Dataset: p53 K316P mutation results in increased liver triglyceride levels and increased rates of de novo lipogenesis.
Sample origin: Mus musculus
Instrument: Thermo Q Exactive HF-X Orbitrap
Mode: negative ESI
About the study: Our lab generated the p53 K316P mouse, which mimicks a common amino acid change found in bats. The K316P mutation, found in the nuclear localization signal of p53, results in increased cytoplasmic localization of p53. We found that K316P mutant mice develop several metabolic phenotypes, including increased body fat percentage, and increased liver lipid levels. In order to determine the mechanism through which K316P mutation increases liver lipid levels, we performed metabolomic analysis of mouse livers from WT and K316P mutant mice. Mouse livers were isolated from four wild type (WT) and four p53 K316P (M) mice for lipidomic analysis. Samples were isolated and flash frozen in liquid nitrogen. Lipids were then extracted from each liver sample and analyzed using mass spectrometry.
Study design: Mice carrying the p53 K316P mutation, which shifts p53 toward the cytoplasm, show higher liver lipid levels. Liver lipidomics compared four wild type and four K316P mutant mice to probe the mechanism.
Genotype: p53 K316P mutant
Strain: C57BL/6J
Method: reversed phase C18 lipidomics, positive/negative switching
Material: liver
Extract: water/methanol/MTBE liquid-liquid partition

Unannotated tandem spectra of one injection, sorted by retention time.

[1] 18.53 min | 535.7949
BEGIN PEAKS
433.1426/24
329.7855/23
217.8197/23
215.1100/100
215.0841/66
141.9462/22
133.8248/24
66.0010/24
60.9091/48
END PEAKS

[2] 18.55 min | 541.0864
BEGIN PEAKS
497.0970/100
231.0227/12
213.0145/94
94.9307/11
END PEAKS

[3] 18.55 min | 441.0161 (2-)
BEGIN PEAKS
441.0166/100
345.8310/4
326.8837/5
228.6460/5
217.1623/12
148.7299/4
97.1306/5
96.9594/5
69.3465/4
60.7126/6
54.9019/4
50.2521/4
END PEAKS

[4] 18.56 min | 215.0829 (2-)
BEGIN PEAKS
209.7464/18
197.1180/14
194.9870/38
186.8967/47
174.9997/15
172.9799/14
166.9915/24
157.8613/34
128.9955/21
125.8721/100
122.8930/39
97.8634/14
95.0211/13
77.8189/13
70.5181/16
60.9572/15
60.9528/28
59.5723/14
52.9185/13
END PEAKS

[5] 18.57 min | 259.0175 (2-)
BEGIN PEAKS
259.0176/100
257.0056/1
253.1479/1
239.0127/7
223.8388/2
221.8422/2
213.0143/25
211.0166/3
192.9889/2
190.9926/2
163.0170/3
143.0106/9
89.0085/1
62.8262/1
60.9994/3
END PEAKS

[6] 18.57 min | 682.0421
BEGIN PEAKS
682.0344/49
615.5995/28
453.0309/100
389.0802/26
378.7822/27
270.2224/28
260.8847/28
213.0135/41
130.9592/28
END PEAKS

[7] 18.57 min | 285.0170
BEGIN PEAKS
264.9887/11
257.0219/100
244.9841/17
130.8697/11
END PEAKS

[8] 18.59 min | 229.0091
BEGIN PEAKS
229.0090/100
END PEAKS

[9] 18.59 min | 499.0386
BEGIN PEAKS
487.1914/12
453.0333/100
381.3414/12
217.9466/43
217.9238/12
213.0148/20
204.1982/12
200.9539/12
END PEAKS

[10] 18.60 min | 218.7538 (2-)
BEGIN PEAKS
198.9998/41
198.9816/100
190.9877/40
174.3036/32
170.9862/52
142.8680/31
132.9883/35
117.5555/26
110.5317/28
96.8141/28
83.1648/29
END PEAKS

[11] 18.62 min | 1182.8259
BEGIN PEAKS
217.3281/100
186.9553/30
137.6913/37
115.3757/34
END PEAKS

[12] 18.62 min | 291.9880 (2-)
BEGIN PEAKS
291.9878/97
228.0253/100
217.3092/8
END PEAKS

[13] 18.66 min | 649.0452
BEGIN PEAKS
649.0441/100
542.4421/17
435.0275/20
248.9630/17
246.2187/17
101.8818/17
72.0809/16
60.9958/30
END PEAKS

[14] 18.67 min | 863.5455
BEGIN PEAKS
213.0140/100
162.1954/34
108.1054/34
60.9973/79
END PEAKS

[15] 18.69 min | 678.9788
BEGIN PEAKS
651.6817/29
613.0161/24
203.1459/24
166.9918/100
138.1143/22
105.1266/24
98.8699/24
60.9981/47
60.0628/20
END PEAKS

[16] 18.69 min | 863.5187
BEGIN PEAKS
456.5262/29
297.1090/30
291.6792/29
227.0672/30
213.0154/100
152.9005/29
109.9886/27
60.9982/61
END PEAKS

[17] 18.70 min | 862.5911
BEGIN PEAKS
703.9769/55
703.8322/72
632.6073/61
550.2579/60
213.0138/100
60.9985/62
60.9955/94
END PEAKS

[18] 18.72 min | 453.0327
BEGIN PEAKS
453.0337/100
323.1979/7
213.0142/37
143.0102/16
53.0005/6
END PEAKS

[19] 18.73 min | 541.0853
BEGIN PEAKS
497.0964/100
217.1413/33
213.0142/83
164.8060/9
104.0089/11
72.0310/10
END PEAKS

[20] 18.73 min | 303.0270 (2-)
BEGIN PEAKS
282.9796/25
257.0215/100
215.6782/61
172.8451/10
158.0451/13
111.5203/11
83.6256/12
78.9433/10
67.8088/11
60.8251/25
54.7362/12
53.3345/9
END PEAKS

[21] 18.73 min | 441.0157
BEGIN PEAKS
441.0165/100
218.9341/14
99.9242/4
96.9594/6
END PEAKS

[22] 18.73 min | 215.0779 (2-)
BEGIN PEAKS
218.9308/20
194.9868/26
186.8970/49
166.9916/12
157.8628/43
149.7364/8
140.0319/9
125.8723/100
122.8934/59
120.8921/10
98.3376/9
80.8010/8
78.3197/8
70.2521/8
69.0454/9
65.0278/7
56.7817/7
50.5530/8
END PEAKS

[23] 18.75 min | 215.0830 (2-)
BEGIN PEAKS
219.9916/17
197.1188/19
194.9871/46
186.8974/62
166.9933/22
157.8621/54
126.8802/19
125.8723/100
122.8934/65
88.6679/21
82.5590/19
70.6297/19
60.9541/41
51.5215/17
END PEAKS

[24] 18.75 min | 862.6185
BEGIN PEAKS
817.1126/28
778.7220/27
356.8083/29
261.2888/24
217.0275/100
213.0131/34
148.9248/23
END PEAKS

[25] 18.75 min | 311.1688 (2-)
BEGIN PEAKS
321.1602/2
311.1691/100
293.1240/2
290.9879/7
222.9978/3
183.0115/10
149.7362/2
136.9092/4
117.9411/2
116.6358/2
104.8858/2
99.3952/2
87.2356/2
84.8928/2
69.4137/2
68.0348/2
66.0919/2
63.3074/2
60.9993/5
53.2997/2
END PEAKS

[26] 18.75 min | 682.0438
BEGIN PEAKS
454.4095/31
453.0345/100
391.8727/30
386.1772/27
353.0513/30
327.0457/31
213.0147/49
164.0501/29
143.0102/30
93.9456/30
82.9326/31
60.9963/71
58.0091/25
51.9624/25
END PEAKS

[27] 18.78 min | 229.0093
BEGIN PEAKS
229.0091/100
END PEAKS

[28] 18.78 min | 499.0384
BEGIN PEAKS
453.0333/100
413.8247/17
288.1917/15
232.0038/15
213.0147/17
165.0038/14
148.8141/14
128.8570/16
117.8984/14
END PEAKS

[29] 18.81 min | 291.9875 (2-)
BEGIN PEAKS
291.9872/100
228.0251/96
217.4254/5
60.6985/4
END PEAKS

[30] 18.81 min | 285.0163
BEGIN PEAKS
264.9886/14
257.0211/100
244.9832/18
191.1019/9
178.9915/10
123.8884/12
86.0735/8
END PEAKS

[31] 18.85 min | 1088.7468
BEGIN PEAKS
1088.7554/100
932.6531/18
893.6202/62
760.9286/13
737.5344/20
508.3539/24
256.2029/29
226.1193/15
225.1608/14
197.1289/63
186.1249/23
185.1025/11
155.0821/22
122.9167/11
101.0710/12
END PEAKS

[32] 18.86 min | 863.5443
BEGIN PEAKS
850.1675/29
284.1192/29
213.0153/100
210.9328/32
194.9347/27
190.1837/30
100.9314/27
84.0185/23
60.9954/55
60.9291/26
END PEAKS

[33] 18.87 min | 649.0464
BEGIN PEAKS
649.0439/100
435.0211/21
277.8150/12
60.9959/28
59.0377/12
END PEAKS

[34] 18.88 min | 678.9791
BEGIN PEAKS
453.7254/28
257.7515/23
230.2571/26
166.9923/100
75.0738/29
60.9980/58
END PEAKS

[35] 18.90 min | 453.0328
BEGIN PEAKS
453.0341/100
296.9224/7
213.0140/47
143.0103/22
97.9933/6
89.0139/6
61.0119/6
END PEAKS

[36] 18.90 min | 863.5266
BEGIN PEAKS
729.3730/49
598.1013/54
587.5210/45
213.0138/100
125.8932/47
105.1315/48
73.0707/48
60.9981/68
60.9949/72
END PEAKS

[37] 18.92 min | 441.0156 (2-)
BEGIN PEAKS
441.0160/100
375.9618/5
267.5912/4
215.0842/36
209.1267/4
172.3799/4
160.6982/4
73.3324/4
67.3519/4
60.9149/11
END PEAKS

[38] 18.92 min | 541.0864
BEGIN PEAKS
497.0949/100
350.9224/11
285.6974/12
215.0663/78
213.0139/95
60.9385/9
60.9132/24
END PEAKS

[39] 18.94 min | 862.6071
BEGIN PEAKS
684.2078/47
265.9274/44
249.7861/42
234.1556/43
213.0139/100
153.9961/42
97.0475/47
60.9999/70
END PEAKS

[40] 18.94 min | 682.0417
BEGIN PEAKS
682.0466/28
560.9766/21
453.0304/64
328.3806/22
316.1198/23
271.8034/25
217.0297/100
213.0146/34
END PEAKS
